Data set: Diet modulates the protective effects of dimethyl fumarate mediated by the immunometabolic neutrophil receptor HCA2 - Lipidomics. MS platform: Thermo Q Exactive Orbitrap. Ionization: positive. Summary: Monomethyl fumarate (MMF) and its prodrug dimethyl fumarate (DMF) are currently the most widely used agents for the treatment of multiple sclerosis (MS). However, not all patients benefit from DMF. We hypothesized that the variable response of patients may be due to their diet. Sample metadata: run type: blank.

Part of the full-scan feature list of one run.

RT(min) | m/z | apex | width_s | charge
28.21 | 948.817 | 2.5e4 | 82 | -
28.21 | 882.762 | 2.2e4 | 98 | -
28.21 | 761.097 | 2.2e4 | 16 | -
28.21 | 829.084 | 2.1e4 | 117 | -
28.21 | 1087.020 | 1.7e4 | 16 | -
28.23 | 1050.776 | 2.4e4 | 50 | -
28.23 | 1139.824 | 2.1e4 | 12 | -
28.23 | 1038.755 | 2.1e4 | 35 | -
28.23 | 1199.759 | 2.1e4 | 14 | -
28.23 | 845.849 | 2.0e4 | 24 | -
28.23 | 421.329 | 1.9e4 | 11 | -
28.23 | 924.773 | 1.7e4 | 12 | -
28.25 | 582.498 | 2.6e4 | 442 | -
28.25 | 975.824 | 2.4e4 | 179 | -
28.25 | 696.824 | 2.3e4 | 139 | -
28.25 | 1332.758 | 2.0e4 | 63 | -
28.25 | 774.799 | 1.9e4 | 18 | -
28.30 | 907.834 | 2.7e4 | 72 | -
28.30 | 970.770 | 2.6e4 | 59 | -
28.30 | 1043.809 | 2.5e4 | 6 | -
28.30 | 617.568 | 2.1e4 | 116 | -
28.30 | 894.902 | 1.9e4 | 10 | -
28.30 | 1009.808 | 1.6e4 | 11 | -
28.33 | 1172.733 | 2.3e4 | 15 | -
28.33 | 941.820 | 1.6e4 | 13 | -
28.35 | 911.815 | 2.4e4 | 7 | -
28.35 | 1098.810 | 2.1e4 | 20 | -
28.35 | 913.932 | 1.8e4 | 16 | -
28.35 | 772.852 | 1.6e4 | 5 | -
28.37 | 1131.768 | 2.6e4 | 188 | -
28.37 | 853.729 | 2.2e4 | 10 | -
28.37 | 1396.753 | 1.7e4 | 15 | -
28.37 | 628.836 | 1.6e4 | 11 | -
28.37 | 854.857 | 1.5e4 | 11 | -
28.39 | 1003.852 | 2.3e4 | 85 | -
28.39 | 933.794 | 2.1e4 | 44 | -
28.39 | 1071.840 | 2.0e4 | 19 | -
28.39 | 604.556 | 1.9e4 | 14 | -
28.39 | 790.853 | 1.8e4 | 11 | -
28.41 | 910.899 | 2.1e4 | 93 | -
